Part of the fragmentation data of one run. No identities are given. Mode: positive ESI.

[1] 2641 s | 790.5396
mz | 183.9994 | 185.0431 | 198.9756 | 341.3837 | 478.3440 | 496.3272 | 575.5695 | 603.7429 | 605.5663 | 606.6168 | 649.6090 | 732.4506 | 772.5941 | 773.5051
RelativeIntensity | 70 | 4 | 3 | 2 | 5 | 48 | 7 | 2 | 100 | 2 | 32 | 3 | 37 | 4

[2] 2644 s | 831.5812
mz | 184.0892 | 184.8675 | 203.1318 | 204.1716 | 219.1181 | 220.1718 | 221.1515 | 341.3330 | 440.2432 | 561.3102 | 593.3156 | 601.5788 | 646.5807 | 647.5052 | 685.4705 | 686.4905 | 729.5372 | 731.5428 | 744.3649 | 757.4352 | 771.5801 | 772.6743 | 774.7791 | 785.5814 | 786.2897 | 798.5312 | 813.6727 | 814.5822
RelativeIntensity | 35 | 3 | 9 | 7 | 100 | 70 | 15 | 3 | 3 | 4 | 4 | 3 | 14 | 6 | 5 | 5 | 5 | 3 | 9 | 5 | 10 | 8 | 3 | 4 | 5 | 8 | 21 | 4

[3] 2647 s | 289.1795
mz | 97.1012 | 106.1318 | 107.0909 | 109.0711 | 177.0353 | 179.0106 | 201.1222 | 204.1474 | 207.1044 | 215.0963 | 217.1212 | 219.2717 | 227.0887 | 228.2195 | 229.0663 | 233.1078 | 236.2060 | 243.2141 | 244.0992 | 245.1922 | 247.0312 | 249.0442 | 253.1004 | 254.2365 | 261.1195 | 271.1502 | 272.1739 | 273.2295
RelativeIntensity | 6 | 41 | 19 | 9 | 16 | 4 | 5 | 5 | 12 | 13 | 4 | 15 | 5 | 8 | 30 | 5 | 10 | 42 | 33 | 8 | 12 | 8 | 25 | 3 | 6 | 100 | 32 | 15

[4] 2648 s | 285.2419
mz | 71.0709 | 81.0915 | 85.1223 | 99.0905 | 103.0664 | 109.0718 | 111.0828 | 117.0830 | 123.0707 | 137.1234 | 151.1544 | 193.2108 | 211.1469 | 212.0667 | 224.9477 | 229.1453 | 229.9435 | 243.1650 | 267.0575 | 268.2563 | 285.2438
RelativeIntensity | 9 | 16 | 5 | 2 | 3 | 18 | 17 | 2 | 19 | 14 | 4 | 15 | 100 | 2 | 5 | 79 | 2 | 3 | 27 | 3 | 4

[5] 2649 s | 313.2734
mz | 67.0519 | 85.0913 | 95.0621 | 97.0861 | 109.1331 | 111.1266 | 123.0275 | 125.1146 | 137.1051 | 139.1128 | 149.0936 | 151.1625 | 165.1952 | 179.1646 | 201.1477 | 205.1136 | 213.1104 | 237.2432 | 239.1637 | 253.2659 | 257.2832 | 258.2630 | 267.2097 | 271.2580 | 277.1683 | 281.1886 | 295.1718 | 296.2385
RelativeIntensity | 5 | 5 | 31 | 10 | 26 | 6 | 18 | 4 | 13 | 6 | 3 | 6 | 5 | 4 | 4 | 11 | 4 | 5 | 79 | 6 | 100 | 3 | 5 | 5 | 4 | 5 | 44 | 5

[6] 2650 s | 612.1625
mz | 280.9857 | 297.0250 | 298.9374 | 355.0393 | 356.0118 | 357.0516 | 371.0318 | 372.9047 | 594.2301 | 595.1097
RelativeIntensity | 21 | 29 | 13 | 20 | 3 | 7 | 15 | 8 | 16 | 100

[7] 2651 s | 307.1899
mz | 57.0559 | 99.0952 | 138.0872 | 141.1051 | 148.9917 | 153.0927 | 155.1328 | 167.0227 | 178.1196 | 210.1492 | 235.2085 | 235.9315 | 247.2207 | 248.2060 | 250.2086 | 250.9374 | 271.2452 | 289.1275 | 290.3089
RelativeIntensity | 2 | 7 | 21 | 23 | 78 | 5 | 3 | 26 | 21 | 7 | 70 | 3 | 6 | 3 | 100 | 5 | 2 | 24 | 10

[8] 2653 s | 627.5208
mz | 143.0130 | 143.9952 | 144.9944 | 159.0070 | 171.0860 | 173.1242 | 174.1002 | 185.1067 | 186.0308 | 187.0202 | 199.1183 | 201.1982 | 202.1378 | 213.1593 | 214.0822 | 239.1810 | 240.2382 | 313.2281 | 314.2494 | 315.1935 | 339.2246 | 340.2133 | 341.2514 | 369.2248 | 370.1936 | 371.1915 | 609.4964 | 627.5293
RelativeIntensity | 20 | 15 | 18 | 20 | 28 | 16 | 16 | 18 | 16 | 15 | 16 | 17 | 20 | 24 | 18 | 22 | 27 | 38 | 54 | 24 | 30 | 52 | 58 | 15 | 54 | 31 | 20 | 100

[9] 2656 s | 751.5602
mz | 184.0104 | 185.0790 | 478.3360 | 479.3825 | 496.3838 | 497.3504 | 498.2921 | 692.5006 | 733.6017
RelativeIntensity | 29 | 3 | 10 | 10 | 59 | 100 | 3 | 3 | 6

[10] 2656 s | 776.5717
mz | 184.0291 | 504.3475 | 522.3271 | 523.0228 | 635.5153 | 758.5248
RelativeIntensity | 37 | 41 | 100 | 3 | 5 | 12

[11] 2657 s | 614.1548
mz | 281.0291 | 283.0778 | 296.9702 | 298.0840 | 299.0769 | 300.1607 | 301.0397 | 327.3674 | 355.1421 | 356.1348 | 357.0306 | 370.9474 | 372.1351 | 373.0463 | 375.0046 | 595.3162 | 596.4919 | 597.1215 | 598.0359
RelativeIntensity | 10 | 10 | 13 | 7 | 19 | 3 | 4 | 3 | 5 | 2 | 11 | 6 | 3 | 11 | 4 | 3 | 32 | 100 | 3

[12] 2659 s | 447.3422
mz | 85.0757 | 99.0702 | 141.0505 | 148.9660 | 289.0642 | 307.1834
RelativeIntensity | 25 | 21 | 80 | 3 | 100 | 38

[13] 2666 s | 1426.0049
mz | 448.4007 | 496.2979 | 511.3184 | 658.5581 | 675.4966 | 676.6487 | 677.6052 | 678.6220 | 689.5407 | 692.4810 | 704.6587 | 721.8433 | 730.5438 | 748.4778 | 750.4323 | 751.5546 | 762.6726 | 764.6897 | 931.6400 | 933.5504 | 934.7595
RelativeIntensity | 7 | 24 | 8 | 11 | 42 | 11 | 4 | 67 | 9 | 10 | 12 | 5 | 3 | 100 | 13 | 29 | 8 | 7 | 12 | 28 | 50

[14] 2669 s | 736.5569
mz | 184.0577 | 185.1047 | 186.0921 | 451.3701 | 496.4384 | 551.6216 | 577.6616 | 595.5383 | 596.2942 | 677.3904 | 678.5199 | 679.3073 | 718.6222 | 719.6028
RelativeIntensity | 79 | 10 | 7 | 3 | 3 | 11 | 3 | 51 | 2 | 5 | 100 | 3 | 11 | 3

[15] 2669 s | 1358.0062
mz | 678.5386 | 679.5361 | 680.4990 | 681.2285 | 692.5389 | 693.5233 | 694.5224 | 861.5603 | 862.5797 | 863.5641 | 1298.9510
RelativeIntensity | 74 | 100 | 41 | 2 | 10 | 14 | 6 | 4 | 7 | 4 | 3

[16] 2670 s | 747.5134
mz | 184.0631 | 185.0495 | 313.3084 | 337.3127 | 362.2224 | 363.2554 | 364.2245 | 386.2503 | 434.2704 | 450.4215 | 467.2965 | 469.5219 | 491.3495 | 495.3467 | 496.4543 | 497.3769 | 509.4076 | 575.5677 | 606.7483 | 620.4528 | 625.6469 | 626.6547 | 649.4062 | 688.3511 | 691.4409 | 692.2362 | 729.6039 | 730.4088
RelativeIntensity | 82 | 8 | 3 | 5 | 42 | 34 | 5 | 4 | 3 | 4 | 5 | 3 | 8 | 4 | 7 | 10 | 5 | 100 | 7 | 4 | 5 | 3 | 5 | 6 | 5 | 3 | 29 | 10

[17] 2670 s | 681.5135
mz | 124.9991 | 184.0721 | 185.0756 | 186.0764 | 187.0799
RelativeIntensity | 7 | 100 | 38 | 32 | 5

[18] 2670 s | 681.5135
mz | 184.0222 | 185.0060 | 186.0069 | 186.9480
RelativeIntensity | 100 | 41 | 37 | 5

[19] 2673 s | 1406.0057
mz | 678.5294 | 679.4986 | 692.5095 | 727.6080 | 728.5305 | 742.5326 | 861.5736 | 911.5541 | 1347.0403
RelativeIntensity | 83 | 3 | 10 | 3 | 100 | 12 | 4 | 7 | 5

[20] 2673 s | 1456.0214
mz | 678.5021 | 679.5641 | 692.6023 | 693.6276 | 728.5703 | 729.5878 | 777.5369 | 778.5251 | 779.5192 | 792.5535 | 793.5610 | 861.5742 | 862.5629 | 961.5386 | 962.5746 | 1398.1100
RelativeIntensity | 78 | 63 | 10 | 8 | 4 | 6 | 2 | 95 | 100 | 10 | 13 | 3 | 4 | 2 | 5 | 5

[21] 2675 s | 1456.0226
mz | 678.5273 | 679.6416 | 692.5858 | 728.5303 | 778.4738 | 792.6196 | 861.5177 | 863.6075 | 961.5935 | 1396.8989
RelativeIntensity | 71 | 3 | 10 | 4 | 100 | 14 | 3 | 2 | 5 | 4

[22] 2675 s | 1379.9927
mz | 678.5134 | 692.5038 | 700.4737 | 701.5065 | 702.4881 | 703.6071 | 716.5038 | 861.5631 | 885.6564 | 1320.9702
RelativeIntensity | 94 | 13 | 5 | 11 | 100 | 2 | 14 | 4 | 7 | 5

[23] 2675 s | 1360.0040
mz | 124.9990 | 184.0718 | 185.0754 | 186.0761 | 680.5049
RelativeIntensity | 4 | 100 | 23 | 13 | 2

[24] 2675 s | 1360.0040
mz | 678.5106 | 679.4962 | 680.5182 | 681.4917 | 682.4883 | 692.5668 | 693.5227 | 694.5201 | 695.4995 | 696.4976 | 862.5684 | 863.5448 | 864.6803 | 1299.8766 | 1300.9752
RelativeIntensity | 30 | 78 | 100 | 63 | 20 | 4 | 11 | 13 | 8 | 2 | 2 | 6 | 7 | 4 | 5

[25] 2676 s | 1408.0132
mz | 678.5068 | 679.5218 | 680.5240 | 692.5747 | 693.5156 | 694.4928 | 728.5538 | 729.5378 | 730.5785 | 742.5066 | 743.6782 | 744.5660 | 861.6683 | 862.5815 | 863.5369 | 911.6061 | 912.7177 | 913.6709 | 1348.9962
RelativeIntensity | 52 | 84 | 44 | 6 | 14 | 5 | 49 | 100 | 68 | 5 | 15 | 8 | 2 | 4 | 3 | 3 | 4 | 4 | 9

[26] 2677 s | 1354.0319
mz | 675.5522 | 676.5601 | 678.5417 | 679.5413 | 689.6810 | 690.5691 | 692.5743 | 693.5999 | 781.7600 | 782.6943 | 861.5991 | 862.5574 | 1294.9775
RelativeIntensity | 66 | 64 | 88 | 65 | 3 | 4 | 7 | 7 | 2 | 2 | 87 | 100 | 3

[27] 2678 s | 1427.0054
mz | 478.3639 | 496.3397 | 678.5530 | 679.5201 | 692.5679 | 748.6622 | 749.7631 | 750.5781 | 751.2930 | 763.4901 | 764.7103 | 861.6046 | 933.6180 | 1173.8556 | 1369.0054
RelativeIntensity | 4 | 22 | 100 | 4 | 12 | 2 | 5 | 100 | 3 | 2 | 17 | 3 | 6 | 10 | 5

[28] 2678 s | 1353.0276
mz | 675.5271 | 678.4948 | 679.1431 | 689.6722 | 692.5186 | 861.5345 | 862.3044
RelativeIntensity | 65 | 76 | 3 | 5 | 8 | 100 | 5

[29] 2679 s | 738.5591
mz | 184.0000 | 185.1494 | 267.2366 | 313.3755 | 364.3056 | 375.3947 | 468.3213 | 478.3571 | 482.2187 | 496.3742 | 512.4376 | 529.8917 | 566.5797 | 569.5413 | 597.5190 | 610.5975 | 622.3062 | 664.6600 | 678.6681 | 679.5111 | 680.5807 | 692.5093 | 700.6328 | 701.5895 | 702.4805 | 706.5393 | 720.5641 | 721.6038
RelativeIntensity | 59 | 6 | 5 | 7 | 7 | 4 | 27 | 4 | 5 | 11 | 4 | 4 | 5 | 17 | 100 | 5 | 8 | 6 | 7 | 37 | 60 | 5 | 39 | 14 | 5 | 12 | 63 | 11

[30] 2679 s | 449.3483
mz | 85.0803 | 86.1046 | 99.0635 | 100.0603 | 141.0241 | 142.0597 | 143.0607 | 149.0115 | 150.0385 | 150.9565 | 289.1909 | 290.1336 | 291.0834 | 307.1668 | 308.1440 | 309.1472 | 313.2140 | 391.1568 | 431.3211 | 432.2935 | 433.1750
RelativeIntensity | 32 | 15 | 24 | 12 | 91 | 79 | 18 | 4 | 5 | 2 | 28 | 100 | 98 | 8 | 29 | 31 | 16 | 26 | 10 | 2 | 4

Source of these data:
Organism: Mus musculus
Preparation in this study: Modified Folch chloroform-methanol-water extraction; lipid layer in methanol; nanoUPLC HSS T3 column, 90 min gradient; Velos Orbitrap, HCD and CID, positive mode.
Material: lung
Strain: C57BL/6J
Method: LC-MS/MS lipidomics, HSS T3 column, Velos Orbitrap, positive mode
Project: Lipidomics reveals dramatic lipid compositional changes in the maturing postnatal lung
